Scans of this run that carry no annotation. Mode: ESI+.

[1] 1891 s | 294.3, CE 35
173.1 -> I=3 / 249.1 -> I=100 /
250.2 -> I=7

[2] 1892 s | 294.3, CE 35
173.1 -> I=2 / 249.1 -> I=100 /
250.1 -> I=11

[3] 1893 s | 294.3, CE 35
173.1 -> I=3 / 249.0 -> I=100 /
250.0 -> I=11

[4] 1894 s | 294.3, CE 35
173.1 -> I=2 / 249.1 -> I=100 /
250.1 -> I=11

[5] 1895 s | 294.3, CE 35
173.0 -> I=2 / 249.1 -> I=100 /
250.1 -> I=10

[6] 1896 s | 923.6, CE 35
754.6 -> I=34 / 772.7 -> I=27 /
779.7 -> I=72 / 819.4 -> I=30 /
836.1 -> I=32 / 840.3 -> I=28 /
845.9 -> I=26 / 853.9 -> I=51 /
858.6 -> I=64 / 865.3 -> I=71 /
866.4 -> I=54 / 875.6 -> I=44 /
878.7 -> I=50 / 886.8 -> I=100 /
888.0 -> I=47 / 901.5 -> I=49 /
902.5 -> I=61 / 909.3 -> I=84

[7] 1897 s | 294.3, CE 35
173.0 -> I=2 / 249.0 -> I=100 /
250.1 -> I=10

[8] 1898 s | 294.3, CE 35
173.1 -> I=2 / 249.0 -> I=100 /
250.1 -> I=8

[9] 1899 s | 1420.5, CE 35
1115.2 -> I=44 / 1117.8 -> I=27 /
1153.6 -> I=31 / 1224.6 -> I=49 /
1244.7 -> I=28 / 1308.4 -> I=43 /
1309.3 -> I=29 / 1342.4 -> I=74 /
1347.7 -> I=34 / 1366.1 -> I=27 /
1367.2 -> I=33 / 1369.7 -> I=33 /
1373.5 -> I=29 / 1385.2 -> I=29 /
1387.6 -> I=27 / 1392.2 -> I=35 /
1398.0 -> I=100 / 1399.9 -> I=42

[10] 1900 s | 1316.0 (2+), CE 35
1194.0 -> I=60 / 1205.3 -> I=52 /
1206.3 -> I=52 / 1209.1 -> I=89 /
1228.9 -> I=47 / 1259.1 -> I=51 /
1286.6 -> I=51 / 1296.3 -> I=100 /
1336.2 -> I=52 / 1380.9 -> I=70 /
1383.7 -> I=49 / 1404.0 -> I=54 /
1428.1 -> I=57 / 1433.1 -> I=46 /
1451.2 -> I=52 / 1467.8 -> I=48 /
1527.2 -> I=56 / 1528.3 -> I=59

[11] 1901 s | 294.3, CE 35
172.9 -> I=2 / 249.1 -> I=100 /
250.1 -> I=11

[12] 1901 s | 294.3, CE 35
173.0 -> I=2 / 249.1 -> I=100 /
250.0 -> I=11

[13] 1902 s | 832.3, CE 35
651.5 -> I=27 / 669.7 -> I=30 /
681.6 -> I=56 / 707.3 -> I=53 /
738.3 -> I=27 / 775.8 -> I=62 /
780.9 -> I=43 / 786.4 -> I=55 /
787.4 -> I=36 / 790.5 -> I=30 /
793.8 -> I=70 / 799.9 -> I=41 /
801.2 -> I=36 / 803.9 -> I=35 /
810.9 -> I=38 / 813.7 -> I=31 /
816.5 -> I=32 / 818.0 -> I=100

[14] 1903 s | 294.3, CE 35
173.0 -> I=2 / 249.1 -> I=100 /
250.1 -> I=10

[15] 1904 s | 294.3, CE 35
173.1 -> I=3 / 249.1 -> I=100 /
250.2 -> I=9

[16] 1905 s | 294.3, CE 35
173.0 -> I=2 / 249.1 -> I=100 /
250.2 -> I=9

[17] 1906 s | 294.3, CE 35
173.1 -> I=2 / 249.0 -> I=100 /
250.1 -> I=9

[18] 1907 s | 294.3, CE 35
173.1 -> I=3 / 249.1 -> I=100 /
250.1 -> I=8

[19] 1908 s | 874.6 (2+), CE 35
779.8 -> I=46 / 810.7 -> I=50 /
831.3 -> I=77 / 832.3 -> I=51 /
839.2 -> I=45 / 843.6 -> I=100 /
847.5 -> I=52 / 856.2 -> I=81 /
859.7 -> I=75 / 902.7 -> I=48 /
905.6 -> I=56 / 950.8 -> I=48 /
955.8 -> I=44 / 964.6 -> I=56 /
1049.4 -> I=47 / 1058.2 -> I=73 /
1070.8 -> I=51 / 1071.8 -> I=71

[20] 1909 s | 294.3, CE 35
173.0 -> I=2 / 249.0 -> I=100 /
250.1 -> I=9

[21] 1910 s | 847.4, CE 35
738.1 -> I=38 / 756.2 -> I=37 /
763.3 -> I=36 / 764.1 -> I=30 /
784.8 -> I=28 / 787.8 -> I=30 /
788.5 -> I=27 / 794.0 -> I=40 /
807.1 -> I=70 / 810.8 -> I=40 /
812.1 -> I=100 / 813.0 -> I=34 /
816.3 -> I=53 / 817.2 -> I=37 /
818.3 -> I=31 / 824.3 -> I=41 /
826.1 -> I=34 / 828.3 -> I=42

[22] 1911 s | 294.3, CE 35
173.2 -> I=2 / 249.1 -> I=100 /
250.1 -> I=7

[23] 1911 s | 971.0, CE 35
844.5 -> I=35 / 869.4 -> I=38 /
903.2 -> I=41 / 907.3 -> I=36 /
910.0 -> I=72 / 912.0 -> I=64 /
918.8 -> I=80 / 921.0 -> I=51 /
927.9 -> I=78 / 933.6 -> I=52 /
935.0 -> I=43 / 936.9 -> I=48 /
940.6 -> I=39 / 944.5 -> I=100 /
946.8 -> I=42 / 953.3 -> I=35 /
954.7 -> I=46 / 956.4 -> I=57

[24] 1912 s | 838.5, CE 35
707.4 -> I=34 / 735.3 -> I=73 /
738.7 -> I=32 / 756.5 -> I=47 /
772.4 -> I=67 / 777.0 -> I=33 /
789.8 -> I=33 / 796.7 -> I=76 /
800.0 -> I=85 / 802.3 -> I=40 /
804.2 -> I=32 / 810.4 -> I=32 /
813.6 -> I=51 / 815.2 -> I=60 /
816.5 -> I=100 / 817.3 -> I=43 /
821.5 -> I=83 / 824.2 -> I=40

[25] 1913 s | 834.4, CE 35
539.8 -> I=22 / 720.7 -> I=16 /
729.2 -> I=14 / 736.0 -> I=14 /
752.9 -> I=50 / 761.4 -> I=30 /
773.6 -> I=18 / 784.3 -> I=27 /
785.3 -> I=100 / 792.7 -> I=36 /
796.7 -> I=27 / 797.8 -> I=26 /
800.8 -> I=32 / 802.2 -> I=62 /
811.6 -> I=17 / 815.2 -> I=56 /
816.4 -> I=25 / 819.5 -> I=43

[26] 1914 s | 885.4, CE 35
706.6 -> I=25 / 717.2 -> I=38 /
741.1 -> I=40 / 764.9 -> I=74 /
794.8 -> I=31 / 798.4 -> I=42 /
818.5 -> I=25 / 829.2 -> I=98 /
831.0 -> I=75 / 832.3 -> I=32 /
835.1 -> I=70 / 839.5 -> I=100 /
847.3 -> I=28 / 857.8 -> I=35 /
860.5 -> I=70 / 865.4 -> I=31 /
869.3 -> I=43 / 872.8 -> I=29

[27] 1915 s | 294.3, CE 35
173.0 -> I=3 / 249.1 -> I=100 /
250.1 -> I=9

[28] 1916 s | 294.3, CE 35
173.1 -> I=2 / 249.0 -> I=100 /
250.1 -> I=10

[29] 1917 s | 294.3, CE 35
173.0 -> I=3 / 249.0 -> I=100 /
250.1 -> I=10

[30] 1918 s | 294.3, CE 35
173.1 -> I=3 / 249.0 -> I=100 /
250.0 -> I=10

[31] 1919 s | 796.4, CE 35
702.2 -> I=24 / 713.7 -> I=31 /
725.7 -> I=23 / 729.4 -> I=38 /
737.2 -> I=37 / 753.6 -> I=24 /
755.2 -> I=26 / 758.3 -> I=68 /
759.6 -> I=54 / 763.5 -> I=34 /
764.9 -> I=28 / 765.8 -> I=32 /
768.5 -> I=67 / 770.5 -> I=33 /
771.4 -> I=100 / 776.2 -> I=31 /
777.3 -> I=29 / 781.8 -> I=45

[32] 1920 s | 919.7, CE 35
686.9 -> I=34 / 842.3 -> I=62 /
846.8 -> I=32 / 850.1 -> I=33 /
851.2 -> I=89 / 862.1 -> I=44 /
872.1 -> I=53 / 883.4 -> I=36 /
884.7 -> I=41 / 889.3 -> I=62 /
890.4 -> I=75 / 892.2 -> I=63 /
894.5 -> I=50 / 895.2 -> I=46 /
897.5 -> I=100 / 899.1 -> I=46 /
901.4 -> I=39 / 905.7 -> I=37

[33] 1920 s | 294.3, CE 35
173.1 -> I=3 / 249.0 -> I=100 /
250.0 -> I=9

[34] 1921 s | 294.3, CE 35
173.1 -> I=2 / 249.1 -> I=100 /
250.1 -> I=11

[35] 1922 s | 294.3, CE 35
173.0 -> I=2 / 249.0 -> I=100 /
250.1 -> I=11

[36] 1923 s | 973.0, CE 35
787.5 -> I=27 / 812.9 -> I=56 /
825.2 -> I=31 / 830.8 -> I=27 /
837.6 -> I=28 / 846.5 -> I=30 /
873.0 -> I=63 / 896.1 -> I=35 /
913.1 -> I=35 / 922.1 -> I=65 /
933.0 -> I=29 / 935.0 -> I=73 /
936.8 -> I=100 / 944.2 -> I=44 /
947.6 -> I=29 / 952.5 -> I=35 /
953.4 -> I=56 / 954.4 -> I=53

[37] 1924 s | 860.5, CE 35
630.9 -> I=23 / 741.9 -> I=40 /
754.0 -> I=34 / 787.3 -> I=41 /
795.1 -> I=25 / 799.5 -> I=49 /
808.3 -> I=23 / 812.1 -> I=34 /
814.0 -> I=26 / 814.8 -> I=100 /
816.4 -> I=31 / 820.6 -> I=43 /
821.5 -> I=28 / 830.3 -> I=28 /
833.0 -> I=30 / 836.4 -> I=33 /
841.3 -> I=76 / 844.6 -> I=94

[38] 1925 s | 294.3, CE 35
173.1 -> I=2 / 249.1 -> I=100 /
250.1 -> I=8

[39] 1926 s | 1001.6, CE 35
863.3 -> I=50 / 865.6 -> I=80 /
870.7 -> I=44 / 895.3 -> I=51 /
933.4 -> I=42 / 941.2 -> I=45 /
946.0 -> I=100 / 948.1 -> I=41 /
950.2 -> I=48 / 951.7 -> I=45 /
959.3 -> I=38 / 963.0 -> I=50 /
965.4 -> I=50 / 972.2 -> I=83 /
975.6 -> I=62 / 981.8 -> I=56 /
983.1 -> I=47 / 987.9 -> I=39

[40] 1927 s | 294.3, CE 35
173.0 -> I=3 / 249.0 -> I=100 /
250.1 -> I=10

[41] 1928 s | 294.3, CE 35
173.1 -> I=2 / 249.0 -> I=100 /
250.1 -> I=10

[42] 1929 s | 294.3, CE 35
173.2 -> I=2 / 249.1 -> I=100 /
250.1 -> I=11

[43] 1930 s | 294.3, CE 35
173.0 -> I=3 / 249.0 -> I=100 /
250.0 -> I=12

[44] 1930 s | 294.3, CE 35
173.0 -> I=3 / 249.1 -> I=100 /
250.0 -> I=9

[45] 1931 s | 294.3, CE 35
173.1 -> I=2 / 249.1 -> I=100 /
250.1 -> I=9

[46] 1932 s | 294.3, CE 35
173.0 -> I=3 / 249.0 -> I=100 /
250.1 -> I=9

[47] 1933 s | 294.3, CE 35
173.1 -> I=2 / 249.0 -> I=100 /
250.0 -> I=10

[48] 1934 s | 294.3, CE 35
173.1 -> I=2 / 249.1 -> I=100 /
250.0 -> I=10

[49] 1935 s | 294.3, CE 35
173.0 -> I=2 / 249.0 -> I=100 /
250.1 -> I=8

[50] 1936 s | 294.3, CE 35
173.1 -> I=2 / 249.0 -> I=100 /
250.1 -> I=10

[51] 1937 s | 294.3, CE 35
173.0 -> I=2 / 249.0 -> I=100 /
250.0 -> I=10

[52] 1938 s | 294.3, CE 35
173.2 -> I=2 / 249.0 -> I=100 /
250.1 -> I=10

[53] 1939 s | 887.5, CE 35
767.1 -> I=55 / 782.1 -> I=55 /
799.6 -> I=84 / 803.1 -> I=60 /
830.0 -> I=34 / 832.1 -> I=45 /
839.7 -> I=37 / 842.9 -> I=35 /
844.1 -> I=45 / 848.5 -> I=40 /
855.7 -> I=56 / 858.1 -> I=36 /
859.2 -> I=50 / 863.1 -> I=30 /
863.8 -> I=31 / 865.9 -> I=77 /
867.1 -> I=100 / 869.7 -> I=51

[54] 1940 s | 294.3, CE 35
173.0 -> I=3 / 249.0 -> I=100 /
250.0 -> I=8

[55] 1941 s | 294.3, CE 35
173.1 -> I=3 / 249.1 -> I=100 /
250.0 -> I=9

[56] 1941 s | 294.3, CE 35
173.0 -> I=3 / 249.0 -> I=100 /
250.1 -> I=11

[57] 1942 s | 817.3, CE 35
537.3 -> I=26 / 642.4 -> I=29 /
716.7 -> I=24 / 731.1 -> I=55 /
731.8 -> I=36 / 744.9 -> I=42 /
751.4 -> I=40 / 755.8 -> I=40 /
759.4 -> I=62 / 776.2 -> I=50 /
781.4 -> I=73 / 784.7 -> I=38 /
785.6 -> I=42 / 787.3 -> I=100 /
797.2 -> I=41 / 798.0 -> I=60 /
799.5 -> I=25 / 800.3 -> I=39

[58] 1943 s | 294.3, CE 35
173.0 -> I=2 / 249.0 -> I=100 /
250.0 -> I=10

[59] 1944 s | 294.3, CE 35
173.0 -> I=2 / 249.0 -> I=100 /
250.0 -> I=11

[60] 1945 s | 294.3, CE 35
172.9 -> I=3 / 249.0 -> I=100 /
250.0 -> I=8

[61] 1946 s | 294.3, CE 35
173.1 -> I=2 / 249.1 -> I=100 /
250.2 -> I=9

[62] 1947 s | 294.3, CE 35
173.1 -> I=2 / 249.1 -> I=100 /
250.1 -> I=10

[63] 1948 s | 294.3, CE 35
173.1 -> I=3 / 249.1 -> I=100 /
250.1 -> I=9

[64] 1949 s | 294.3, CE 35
173.0 -> I=2 / 249.0 -> I=100 /
250.0 -> I=11

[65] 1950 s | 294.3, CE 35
173.0 -> I=3 / 249.1 -> I=100 /
250.1 -> I=10

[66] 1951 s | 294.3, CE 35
173.1 -> I=2 / 249.1 -> I=100 /
250.1 -> I=10

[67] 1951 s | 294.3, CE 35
173.1 -> I=2 / 249.1 -> I=100 /
250.1 -> I=9

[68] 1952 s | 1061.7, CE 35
864.0 -> I=38 / 883.9 -> I=87 /
893.1 -> I=41 / 909.4 -> I=60 /
925.3 -> I=76 / 928.0 -> I=61 /
954.0 -> I=39 / 962.4 -> I=44 /
1009.8 -> I=36 / 1013.5 -> I=35 /
1017.9 -> I=71 / 1019.2 -> I=41 /
1026.5 -> I=42 / 1028.3 -> I=47 /
1034.6 -> I=100 / 1036.6 -> I=73 /
1040.9 -> I=44 / 1044.8 -> I=37

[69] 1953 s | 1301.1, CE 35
1091.8 -> I=47 / 1110.6 -> I=60 /
1134.3 -> I=42 / 1183.9 -> I=41 /
1196.0 -> I=66 / 1198.0 -> I=91 /
1205.0 -> I=46 / 1206.3 -> I=70 /
1213.6 -> I=57 / 1228.8 -> I=78 /
1252.3 -> I=61 / 1256.8 -> I=44 /
1261.6 -> I=48 / 1277.9 -> I=52 /
1279.0 -> I=100 / 1281.7 -> I=72 /
1283.9 -> I=60 / 1285.6 -> I=46

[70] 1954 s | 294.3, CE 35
173.0 -> I=2 / 249.1 -> I=100 /
250.1 -> I=10

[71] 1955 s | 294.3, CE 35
173.1 -> I=2 / 249.1 -> I=100 /
250.1 -> I=9

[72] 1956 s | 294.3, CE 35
173.1 -> I=3 / 249.1 -> I=100 /
250.1 -> I=11

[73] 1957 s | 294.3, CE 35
173.0 -> I=2 / 249.1 -> I=100 /
250.1 -> I=12

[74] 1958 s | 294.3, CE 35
173.0 -> I=2 / 249.0 -> I=100 /
250.0 -> I=10

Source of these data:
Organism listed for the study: Arabidopsis thaliana
Mass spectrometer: LTQ-FT (Thermo Fisher Scientific)
Run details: organism: Arabidopsis thaliana; ecotype: T87; tissue: culture cell
Dataset: Arabidopsis thaliana T87 culture cell metabolite analysis
Accession: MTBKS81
